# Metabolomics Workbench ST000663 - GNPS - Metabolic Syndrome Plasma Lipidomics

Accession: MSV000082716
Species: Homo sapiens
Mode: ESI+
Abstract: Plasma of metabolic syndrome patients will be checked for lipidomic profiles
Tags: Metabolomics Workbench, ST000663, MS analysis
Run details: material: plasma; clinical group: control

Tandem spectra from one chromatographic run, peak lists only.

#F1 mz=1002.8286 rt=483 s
             m/z    abundance [%]
        149.0230               13
        167.0338                4
        261.1494                4
        279.1591                7
        313.2730               11
        339.2898               11
        391.2832              100
        408.3107                4
        577.5153               67
        595.5258                6
        612.5536               51
       1002.8251               20

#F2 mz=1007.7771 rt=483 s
             m/z    abundance [%]
        413.2650               70
        617.5097              100
       1007.7811               50

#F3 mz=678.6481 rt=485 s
             m/z    abundance [%]
         59.0628               24
         88.1161                6
        198.0817                5
        247.2432                5
        291.2332                6
        309.1955                3
        339.2905               36
        339.3161                3
        391.2838                3
        580.5581               12
        603.5315               36
        661.4332                4
        661.4597                9
        678.6481              100

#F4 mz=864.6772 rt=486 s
             m/z    abundance [%]
        184.0737               11
        681.6230                1
        805.5516                2
        805.6237                1
        806.5557                1
        847.4421               20
        847.5060                1
        864.6763              100

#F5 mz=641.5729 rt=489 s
             m/z    abundance [%]
        339.2924                5
        340.2825                7
        340.2932               13
        341.2798                3
        341.3000               11
        342.3015               15
        605.5280               12
        606.5428              100

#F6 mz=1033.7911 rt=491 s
             m/z    abundance [%]
        413.2633               50
        612.5524                4
        643.5181              100
        643.5868                9
        837.6475               13
        838.7037               22
        839.6774               14
        914.6686               14
       1033.7947                5

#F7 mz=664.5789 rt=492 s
             m/z    abundance [%]
        219.1698                3
        265.2462                4
        291.2722                4
        337.2721               24
        339.2874               23
        365.3058               25
        367.3167               21
        628.5895                7
        629.5465              100
        646.5910                4
        647.5386                7
        647.5569                9
        664.5775               67

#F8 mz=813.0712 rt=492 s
             m/z    abundance [%]
        184.0745              100
        185.0822               16
        264.2661                8
        632.6014                6
        632.6316               21
        650.6390               13
        809.6121               11

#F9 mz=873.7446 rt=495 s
             m/z    abundance [%]
        184.0730               18
        815.6951              100
        873.7466               12

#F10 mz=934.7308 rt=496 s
             m/z    abundance [%]
        184.0732               10
        816.7081                4
        876.6797              100
        934.7272               18

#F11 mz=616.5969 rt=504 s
             m/z    abundance [%]
        250.2544                7
        262.2519               38
        280.2626                7
        313.2730               10
        314.2753               17
        315.2846               14
        341.3041                7
        342.3101               26
        343.3134               13
        580.5359                8
        581.5383              100
        598.5935               13
        616.5946               90

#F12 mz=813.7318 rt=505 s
             m/z    abundance [%]
        184.0736                8
        264.2676               15
        265.2713                9
        615.6230               11
        632.6318                6
        633.6340               39
        651.6449                5
        795.6862              100

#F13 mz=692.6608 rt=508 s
             m/z    abundance [%]
         59.0623               32
        264.2718               18
        337.2702               30
        395.3511               25
        414.2686               15
        577.5187              100
        630.6050               17
        630.6260               37
        657.5419               32
        657.5618               16
        657.5880               40
        674.6378               47
        675.5626               20
        675.6146               23

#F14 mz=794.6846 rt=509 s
             m/z    abundance [%]
        173.0795                2
        184.0713               15
        264.2679               10
        493.3958                2
        494.3860                9
        495.3882                4
        503.4068                4
        521.3752                2
        577.5172                3
        605.5470                4
        614.6195                6
        645.5440                2
        777.5671                2
        794.6785              100

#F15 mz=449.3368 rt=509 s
             m/z    abundance [%]
         59.0627               98
        449.3407              100

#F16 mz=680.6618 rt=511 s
             m/z    abundance [%]
         59.0631               15
        264.2665                4
        381.2950                2
        383.3119                2
        383.3306                2
        439.1880                2
        495.2591                9
        551.3260               14
        604.5894                2
        607.3884               14
        645.5889                2
        662.6123                2
        663.4498               50
        680.6624              100

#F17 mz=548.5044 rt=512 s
             m/z    abundance [%]
        102.1337                9
        107.0515               19
        149.0585               38
        167.0712               37
        419.3539               75
        419.3837                5
        451.3709               25
        468.3855               17
        475.4098              100
        531.3876               17
        531.4071                3
        531.4786                6
        548.5057               55

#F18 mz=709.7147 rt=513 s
             m/z    abundance [%]
         59.0612                2
         88.1137               44
        236.2410                5
        264.2806                2
        282.2807               10
        604.6005               24
        604.6221                1
        622.6025               19
        630.6260                6
        670.6101               17
        674.5529                4
        709.7159              100

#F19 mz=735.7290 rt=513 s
             m/z    abundance [%]
         88.1139               28
        184.0740                3
        262.2528                3
        264.2704                6
        282.2791                6
        339.2916                6
        575.4417                2
        610.2463                4
        612.5984                4
        630.6160               29
        648.6204                7
        675.5192                5
        718.5345                6
        735.7318              100

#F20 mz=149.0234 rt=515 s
             m/z    abundance [%]
         65.0401               29
        105.0315                4
        121.0299               24
        149.0238              100

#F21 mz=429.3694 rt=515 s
             m/z    abundance [%]
        137.0948                7
        163.1119                5
        165.0930               25
        191.1071                6
        369.1974                9
        383.3290               32
        429.3683              100

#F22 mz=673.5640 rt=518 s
             m/z    abundance [%]
        656.5833                3
        671.5909                2
        671.6230                6
        673.5684              100

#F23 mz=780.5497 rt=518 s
             m/z    abundance [%]
        146.9812                2
        184.0720                3
        222.0471                1
        355.3153                2
        465.2388                3
        575.4824                2
        575.5032                3
        597.4840                3
        597.4963                2
        639.5964                3
        720.6650                2
        721.4708               18
        722.5967                1
        780.5441              100

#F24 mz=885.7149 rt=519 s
             m/z    abundance [%]
         59.0622                2
        184.0744                4
        413.2632                1
        808.5807                3
        850.6259                5
        850.7018                4
        885.7087              100

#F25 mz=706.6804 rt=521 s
             m/z    abundance [%]
         59.0631               11
        184.0745                7
        311.2561                8
        333.2781               21
        339.2895               16
        385.3463               27
        391.2832                7
        407.3100               12
        409.3232                6
        435.3419                6
        547.4672               26
        671.5568               49
        689.5772               16
        706.6799              100

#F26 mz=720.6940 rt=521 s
             m/z    abundance [%]
         59.0630               17
         88.1147               11
        184.0700               17
        205.0807               10
        313.1396               30
        369.3468                4
        391.2862               22
        579.4940                8
        579.5270               75
        579.5501               15
        605.5456               35
        644.6344               17
        718.3909                3
        720.6872              100

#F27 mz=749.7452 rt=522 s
             m/z    abundance [%]
         88.1115               15
        102.1280               17
        308.2954                8
        364.2464                6
        370.3538               15
        451.3090               10
        650.6237                8
        662.6412               16
        732.4877                9
        749.7392              100

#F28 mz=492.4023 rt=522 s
             m/z    abundance [%]
        102.1284              100
        251.0426                5
        307.1049               12
        363.1749               48
        419.2329               19
        475.2981               24
        492.4036               13

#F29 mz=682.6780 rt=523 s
             m/z    abundance [%]
         59.0645               24
        184.0701               10
        264.2669               34
        265.2749               22
        297.2772               15
        497.2675               23
        553.3342               64
        609.4022               44
        619.6135               61
        619.6384               37
        637.6307               22
        665.4509               88
        665.4716               35
        682.6729              100

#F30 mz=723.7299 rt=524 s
             m/z    abundance [%]
         88.1130               37
        264.2674                5
        282.2769                2
        369.3503                3
        370.3522                3
        600.6122                3
        618.6137               20
        636.6219                8
        706.4985                7
        723.7270              100

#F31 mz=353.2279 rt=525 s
             m/z    abundance [%]
        352.3525                2
        353.1505               19
        353.1942                8
        353.2290              100
        353.2631                4
        353.3045               13
        353.3334                6
        353.3519               11

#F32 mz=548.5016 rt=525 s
             m/z    abundance [%]
        107.0510               37
        149.0580               71
        163.1115               17
        167.0724               31
        199.1144               10
        419.3496               85
        451.3682               21
        468.3741               21
        475.3984               29
        475.4110              100
        530.5245               17
        531.4064               76
        548.4958              100

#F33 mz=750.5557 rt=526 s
             m/z    abundance [%]
         88.1136               10
        163.0727                6
        343.1563                7
        360.1776                1
        360.1976                1
        697.5680                4
        750.5544              100

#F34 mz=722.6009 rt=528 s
             m/z    abundance [%]
        369.3496               38
        453.2192                5
        579.3416                7
        579.3736                4
        581.5359                4
        687.5670                5
        705.4936              100
        705.5866                3
        722.6042               25

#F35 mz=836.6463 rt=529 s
             m/z    abundance [%]
        165.0890                4
        184.0723                8
        361.2764               19
        429.3615                3
        476.3802               10
        476.4009                9
        484.2803                6
        695.6259                7
        715.4623                5
        716.4593                7
        776.4728                4
        777.5665                4
        793.6067                4
        836.6365              100

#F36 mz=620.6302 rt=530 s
             m/z    abundance [%]
        230.2480                5
        266.2837               22
        284.2927                4
        354.3731                8
        602.6197               26
        620.6287              100

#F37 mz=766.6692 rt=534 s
             m/z    abundance [%]
         88.1142               50
        102.1288               43
        116.1459                8
        184.0767              100
        421.3763               15
        467.3707               16
        491.8228               16
        493.3859               16
        579.5305               23
        625.5210               36
        672.6194               12
        707.4929               19
        749.5155               26
        764.1704                7

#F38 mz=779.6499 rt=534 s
             m/z    abundance [%]
        165.0901               24
        401.1908                6
        429.3752               12
        492.3535                7
        548.4724               13
        596.4841                6
        673.6263                5
        726.4935                6
        726.5588                6
        732.5809                7
        744.6200               53
        762.6321                5
        762.6633                4
        779.6497              100

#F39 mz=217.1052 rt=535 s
             m/z    abundance [%]
         54.9897                3
         89.0233                2
         98.9763               21
        115.9521                5
        143.0890                8
        155.0702                8
        158.0195               11
        173.0896               15
        217.1048              100

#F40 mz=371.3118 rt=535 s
             m/z    abundance [%]
         59.0633                5
        166.9516               11
        184.9658                5
        268.9744              100

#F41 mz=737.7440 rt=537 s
             m/z    abundance [%]
         88.1135               39
        264.2671                5
        614.6260                2
        632.6302               27
        650.6422                9
        720.5127                1
        737.7443              100

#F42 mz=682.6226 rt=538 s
             m/z    abundance [%]
        121.1028               16
        307.2634               22
        367.3270               18
        383.3140               15
        385.3425              100
        409.3247               13
        523.4630               34
        577.5038               13
        609.4018               21
        633.6124               11
        647.5976               34
        664.6453               20
        665.4557               62
        665.4937               25

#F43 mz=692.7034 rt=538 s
             m/z    abundance [%]
         59.0643               12
        307.2622                5
        311.2549                5
        339.2849                5
        339.2956                7
        393.3304               44
        421.3805                4
        577.5173                9
        657.5793               79
        674.6374               14
        674.6497                2
        675.5807                7
        692.6995              100

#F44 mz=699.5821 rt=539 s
             m/z    abundance [%]
         59.0608                1
        221.0873                1
        309.1607                2
        370.1234                1
        370.3505                2
        579.5289               23
        601.5205               16
        635.6780                1
        699.5853              100

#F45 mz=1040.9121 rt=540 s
             m/z    abundance [%]
        264.2677                7
        614.6223                6
        632.6295              100
        650.6398               60

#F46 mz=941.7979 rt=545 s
             m/z    abundance [%]
        184.0730               17
        685.5534                2
        685.5741                1
        854.6816                4
        854.7169                2
        856.5832                2
        881.4998                1
        881.5864                3
        883.7352                1
        906.7133                2
        906.7593                1
        923.7852                2
        924.6790                1
        941.7960              100

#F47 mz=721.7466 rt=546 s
             m/z    abundance [%]
         59.0620               18
         88.1136               48
        184.0718               18
        337.2794               18
        368.3826               11
        423.3850               24
        424.3925               17
        451.2121               12
        580.5362               31
        606.5636               20
        634.6537               27
        686.6150              100
        704.5536               17
        721.7520               94

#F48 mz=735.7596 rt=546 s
             m/z    abundance [%]
        436.3448                6
        437.3678                7
        438.3639               15
        461.3606               15
        462.3664               22
        464.3791                6
        548.4669                5
        575.5051               26
        576.5065              100
        700.5883                9
        700.6298                5
        718.5956                6
        718.6183                5
        735.7678                6

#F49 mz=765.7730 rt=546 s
             m/z    abundance [%]
         88.1125                5
        102.1294               32
        184.0749                3
        414.2668                3
        576.5004                6
        580.5350               34
        646.6384                7
        647.6530                3
        648.6824                5
        660.6595                8
        664.6548                3
        730.5995                2
        763.1547                5
        765.7775              100

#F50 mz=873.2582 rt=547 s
             m/z    abundance [%]
        184.0740               84
        599.5007               29
        785.5897               58
        855.7363               26
        856.8411               35
        873.2554              100

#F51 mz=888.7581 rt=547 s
             m/z    abundance [%]
        573.4906                9
        575.4992               13
        591.4848                3
        597.4869               15
        599.4979                5
        853.7231              100
        888.7542               56

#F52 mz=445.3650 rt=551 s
             m/z    abundance [%]
        280.9847                5
        417.3726               10
        429.0856               41
        445.3638              100

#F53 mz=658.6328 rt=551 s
             m/z    abundance [%]
        264.2762                8
        283.0241                5
        283.2602              100
        370.3497                7
        371.3565                4
        441.3970                3
        593.3611               11
        611.3819                6
        623.4329                4
        641.4421                6
        641.4850                6
        641.6052               24
        658.6348               76

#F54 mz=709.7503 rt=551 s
             m/z    abundance [%]
         88.1134               41
        264.2654               16
        339.2854               14
        369.3510               14
        370.3507               19
        371.3669               14
        410.3686               15
        429.3756               35
        622.6415               15
        646.6431               57
        649.6066               10
        664.6556               24
        674.6100              100
        709.7429               81

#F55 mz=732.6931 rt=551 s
             m/z    abundance [%]
         88.1137               15
        184.0736               22
        263.2365                2
        337.2757                7
        339.2958                6
        369.3516                5
        370.3553               20
        371.3571               12
        435.3798                8
        697.5527                2
        697.5956               21
        697.6228               13
        715.6063                8
        732.6960              100

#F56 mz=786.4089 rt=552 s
             m/z    abundance [%]
         86.0998                2
        125.0050                4
        184.0727               59
        185.0762                5
        491.4205                4
        517.4261                2
        599.4744                4
        599.5038                5
        784.5724                4
        786.4016              100

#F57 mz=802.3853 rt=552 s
             m/z    abundance [%]
        184.0715               41
        802.3790              100

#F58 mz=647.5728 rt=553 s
             m/z    abundance [%]
        215.1835                3
        240.1401                3
        243.2178                2
        264.2666                2
        279.2258                1
        279.2376                5
        279.2718                1
        369.3528               13
        370.3578                1
        647.5698              100

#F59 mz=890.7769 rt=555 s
             m/z    abundance [%]
        261.2200                4
        573.4813               20
        575.4993               12
        577.5194               12
        590.4942                4
        593.5084                4
        599.4995               28
        601.5146                9
        603.5219                6
        617.5182                4
        808.5793                4
        837.7285                7
        855.7396              100
        890.7698               71

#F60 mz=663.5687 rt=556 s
             m/z    abundance [%]
         98.9831               11
        369.3523               52
        383.2979                9
        383.3283              100
        383.3584               10
        439.1972               14
        495.2638               79
        551.3170               63
        562.3828               11
        576.4282               27
        607.3884               38
        646.6046               43
        661.2859                9
        663.5647               79

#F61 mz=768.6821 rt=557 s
             m/z    abundance [%]
         88.1139               35
        102.1278               12
        103.0904                7
        184.0725               69
        310.3169               13
        369.3581                6
        495.3847                5
        537.4880               15
        579.5086               10
        627.5247               11
        627.5453               24
        709.4737                7
        751.6362                8
        768.6918              100

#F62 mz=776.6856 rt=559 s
             m/z    abundance [%]
         88.1130               10
         88.1224                2
        111.0894                2
        464.2108                3
        574.4839                6
        575.4851               13
        577.5196               11
        661.6076                3
        716.4479                3
        716.4799                2
        758.5341                2
        758.5690                4
        758.6278                5
        776.6776              100

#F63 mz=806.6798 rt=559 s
             m/z    abundance [%]
         88.1146                7
        184.0733               25
        495.4367                7
        521.4523                4
        547.4679               10
        549.4896                9
        575.4991              100
        577.5218               13
        603.5302               11
        623.4963                7
        747.4784                6
        806.6858               79

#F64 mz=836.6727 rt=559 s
             m/z    abundance [%]
        184.0750               22
        491.4097               14
        549.4771               23
        563.4653               33
        577.5207               16
        591.5023               14
        597.4880               23
        649.4934               16
        687.5572               13
        776.4725               20
        776.6445               24
        819.6363               20
        819.6882               15
        836.6627              100

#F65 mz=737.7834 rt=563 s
             m/z    abundance [%]
        437.3627               10
        438.3612               14
        463.3753               14
        464.3812               27
        466.3948                3
        492.4027                3
        549.4825                4
        550.4857               14
        577.5128               29
        578.5186              100
        579.5353                9
        702.5645               11
        702.6343                5
        720.5871               14

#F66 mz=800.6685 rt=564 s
             m/z    abundance [%]
        184.0719               11
        264.2700               13
        391.2791               11
        392.2834               13
        393.2905               12
        429.3692                8
        501.3820                5
        502.4965               12
        503.4149               23
        599.4968               34
        599.5206                8
        782.7314               43
        783.6532                7
        800.6739              100

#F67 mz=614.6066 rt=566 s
             m/z    abundance [%]
        115.1116                5
        281.0113                9
        283.2621              100
        297.0249                8
        341.3026               14
        554.2020               11
        563.3312               15
        579.3680               14
        579.5132                8
        579.5295               44
        596.3799                6
        597.5728               56
        597.6144               14
        614.6113                9

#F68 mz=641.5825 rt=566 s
             m/z    abundance [%]
        250.1799                5
        309.2759               24
        310.2772               32
        339.2813               13
        341.3329                7
        369.3477              100
        606.5281                5
        624.5110                5
        624.5957               33
        641.5756               13
        641.5865               10

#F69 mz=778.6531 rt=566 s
             m/z    abundance [%]
        193.0183                5
        221.0490               13
        237.0414               11
        253.0377                4
        461.3029                5
        473.3324               22
        479.3036                4
        491.3352               18
        507.3314                5
        713.5812                4
        731.5773               10
        743.6174               95
        761.6270               36
        778.6557              100

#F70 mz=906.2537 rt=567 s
             m/z    abundance [%]
        207.0278                1
        221.0817                5
        221.0982                1
        281.0481                5
        295.1014                3
        355.0666               18
        415.0392                1
        429.0890               17
        474.9813                2
        578.5211                1
        600.5109                2
        870.7558                3
        889.2511                3
        906.2502              100

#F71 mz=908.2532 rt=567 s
             m/z    abundance [%]
        221.0867                3
        283.2637                4
        355.0623               16
        357.0619                9
        429.0727                3
        429.0899                3
        430.0863               11
        431.0891               17
        445.1116                4
        577.4947                3
        597.4891                5
        872.7560                6
        872.7977                6
        908.2495              100

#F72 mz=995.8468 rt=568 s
             m/z    abundance [%]
        124.9989                1
        184.0740               15
        219.1832                1
        430.3752                2
        713.5978                3
        908.7513                1
        912.4821                2
        935.5797                2
        935.5947                1
        995.8392              100

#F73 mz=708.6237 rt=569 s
             m/z    abundance [%]
         88.1143                5
        147.1169                5
        243.2075                3
        277.2141                4
        295.2247                6
        317.2053                3
        367.3384               14
        369.3502              100
        385.3433                9
        593.5253                9
        667.2257                5
        673.6049               53
        691.6254               11
        708.6174               81

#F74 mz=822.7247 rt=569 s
             m/z    abundance [%]
        184.0716                3
        184.0853                2
        333.1665                3
        540.4691                2
        542.4966                5
        551.5049                2
        745.6080                3
        745.6414                3
        762.4783                2
        762.5407                2
        780.5261                2
        805.6819                3
        820.1201                3
        822.7259              100

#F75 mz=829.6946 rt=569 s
             m/z    abundance [%]
         59.0621                3
        184.0746                7
        371.1522                3
        523.5181                3
        549.3946                1
        573.4919                3
        646.4635                3
        742.4654                2
        742.5750                3
        770.5007                4
        812.6189                2
        812.6529               21
        822.6825                3
        829.6930              100

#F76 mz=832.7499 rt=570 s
             m/z    abundance [%]
         88.1131                5
        184.0732               11
        521.4570               25
        523.4703               37
        547.4797                5
        549.4829               12
        573.4873                7
        575.4995               10
        601.5170              100
        603.5215               21
        649.5101               12
        745.5890                4
        773.5035               24
        815.6710               11

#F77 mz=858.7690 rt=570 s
             m/z    abundance [%]
        547.4686              100
        549.4845               50
        561.4509                4
        573.4844                5
        575.4985               26
        599.4993                8
        601.5128                4
        763.4997                3
        841.6863               31

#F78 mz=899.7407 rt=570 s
             m/z    abundance [%]
         59.0633                4
        184.0723               12
        547.4720                7
        547.4928                7
        549.4717                6
        575.4881                6
        762.4941                6
        792.5428               11
        812.6056               20
        817.6030               24
        839.5057               14
        867.6907                4
        882.7487                3
        899.7393              100

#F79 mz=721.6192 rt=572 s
             m/z    abundance [%]
         59.0633               11
        184.0770                3
        451.2130                2
        580.5211                2
        580.5492                4
        606.5327                1
        606.5547                2
        721.6181              100

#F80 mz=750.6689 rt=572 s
             m/z    abundance [%]
         88.1136               13
        339.2877                1
        451.3845                1
        477.3944                4
        479.4064                3
        505.4096                1
        549.4878               15
        577.5252                2
        591.5358                1
        715.6534                3
        733.5134                2
        733.6304                2
        748.1842                1
        750.6672              100

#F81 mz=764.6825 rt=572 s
             m/z    abundance [%]
        102.1286                6
        465.3944                6
        467.4083                4
        491.4053                4
        493.4240               35
        519.4434               16
        521.4554               13
        547.4686               27
        575.5043                2
        577.5181                2
        579.5302                7
        623.4993                2
        762.2542                2
        764.6749              100

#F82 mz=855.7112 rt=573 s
             m/z    abundance [%]
         59.0639                5
        184.0739                2
        219.1358                1
        536.4695                1
        599.5067                1
        768.6016                5
        782.5729                1
        795.4887                2
        795.5902                3
        795.6240                2
        837.7314                1
        838.6435                1
        838.6730                5
        855.7082              100

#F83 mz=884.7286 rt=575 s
             m/z    abundance [%]
        549.4844                3
        573.4841               60
        575.5015               84
        601.5121                5
        611.4639                3
        625.5153                5
        867.6960               23
        884.7254              100

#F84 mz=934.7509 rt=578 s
             m/z    abundance [%]
         88.1135                2
        339.2886                2
        613.4732                2
        621.4858                3
        623.4998               31
        625.5182                7
        649.5193                2
        749.4273                2
        874.5698                3
        874.6136                4
        898.7487                2
        917.7147                9
        917.7659                3
        934.7415              100

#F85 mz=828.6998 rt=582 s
             m/z    abundance [%]
        507.4402                3
        519.4378                4
        531.4357               11
        533.4373                3
        547.4724                4
        561.4877                4
        571.4759                4
        573.4839               10
        597.4877                3
        599.5021               11
        811.6653                6
        811.6950                4
        821.6575               20
        828.7004              100

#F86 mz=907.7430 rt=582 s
             m/z    abundance [%]
         59.0633                6
        463.3699                2
        601.5132                1
        602.5071                2
        602.5444                2
        634.5187                1
        806.5648                6
        821.6361                1
        822.6589               14
        822.6767                2
        822.7065                2
        847.5940                3
        890.6749                3
        907.7361              100

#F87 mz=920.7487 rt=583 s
             m/z    abundance [%]
        207.0285                5
        221.0838                9
        281.0474                5
        295.1013               10
        369.1272               10
        491.3603                5
        571.4640                3
        575.4991               12
        603.5145                5
        605.5612                3
        775.6473                7
        860.6237                5
        885.7847                3
        920.7455              100

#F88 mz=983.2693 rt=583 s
             m/z    abundance [%]
        281.0541                4
        283.0446                5
        292.2352                7
        341.9984                3
        355.0672               10
        356.0751                4
        357.0620                8
        430.0867                3
        504.1082                7
        656.4819                7
        965.7269               82
        983.2695              100

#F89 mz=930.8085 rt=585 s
             m/z    abundance [%]
         88.1126               34
        468.3574               32
        485.3665               64
        486.3628               60
        845.6619               53
        848.6713              100
        849.5509               21
        849.5797               32
        865.5838               44
        870.6182               22
        872.6729               19
        913.7158               18
        913.7953               40
        913.8213               49

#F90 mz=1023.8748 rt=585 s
             m/z    abundance [%]
        184.0748               11
        597.4883                1
        741.6409                2
        767.6301                1
        847.6702                2
       1020.5781                1
       1023.8693              100

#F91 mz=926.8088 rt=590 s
             m/z    abundance [%]
        100.1126                2
        102.1292               24
        429.3708                3
        430.3774                2
        431.3823                1
        594.5660                2
        599.5134                2
        601.5178                1
        602.5191                6
        646.4826                1
        839.7496                2
        909.6926                4
        909.7955                2
        926.7991              100
